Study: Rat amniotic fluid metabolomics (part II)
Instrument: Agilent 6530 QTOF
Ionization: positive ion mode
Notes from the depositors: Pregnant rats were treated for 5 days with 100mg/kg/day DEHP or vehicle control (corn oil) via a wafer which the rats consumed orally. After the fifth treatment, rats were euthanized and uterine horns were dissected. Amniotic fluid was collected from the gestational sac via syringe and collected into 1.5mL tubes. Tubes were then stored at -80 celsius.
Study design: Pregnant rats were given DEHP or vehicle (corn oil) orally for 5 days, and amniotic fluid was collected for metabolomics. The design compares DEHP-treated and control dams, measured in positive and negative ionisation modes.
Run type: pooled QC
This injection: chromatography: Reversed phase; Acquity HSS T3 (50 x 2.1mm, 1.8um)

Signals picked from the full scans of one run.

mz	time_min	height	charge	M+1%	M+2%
129.017	0.71	4.3e4	-	-	-
407.041	0.71	3.5e4	1	15	6
331.053	0.72	1.1e5	1	12	9
629.150	0.73	8.3e4	1	23	7
293.098	0.76	4.1e6	1	13	2
160.060	0.76	3.6e4	-	-	-
235.092	0.77	6.7e4	1	10	-
623.136	0.77	3.3e4	1	26	8
189.087	0.82	4.7e4	1	10	2
130.049	0.85	1.2e5	1	6	-
118.086	0.86	8.4e5	1	6	1
72.081	0.86	6.1e5	1	4	-
204.123	0.90	2.7e5	1	11	1
276.828	0.92	4.7e4	3	46	-
130.085	0.93	6.4e4	-	-	-
150.058	0.96	5.1e5	1	6	4
133.032	0.96	7.8e4	1	7	-
104.053	0.96	4.4e4	1	6	6
169.036	0.98	4.8e5	1	6	1
193.097	0.99	4.0e4	1	14	2
215.017	1.00	8.2e5	1	7	2
308.022	1.00	6.0e4	2	23	-
230.990	1.00	5.1e4	1	7	9
615.036	1.00	4.8e4	1	21	7
129.018	1.01	6.3e4	-	-	-
212.008	1.01	4.4e4	2	14	-
130.051	1.17	8.6e4	1	7	-
129.052	1.19	1.3e5	-	-	-
182.081	1.29	1.1e6	1	10	1
165.054	1.29	1.6e5	1	11	1
136.075	1.29	7.4e4	1	10	-
284.500	1.40	3.1e4	3	45	-
132.103	1.48	3.4e6	1	7	1
86.097	1.48	1.5e6	1	6	-
231.084	1.51	3.4e4	1	11	-
177.102	1.60	1.1e5	1	11	-
218.139	1.61	4.8e4	-	-	-
131.076	1.65	1.1e5	-	-	-
162.059	1.84	2.9e6	1	8	5
229.641	2.09	1.6e5	2	24	-
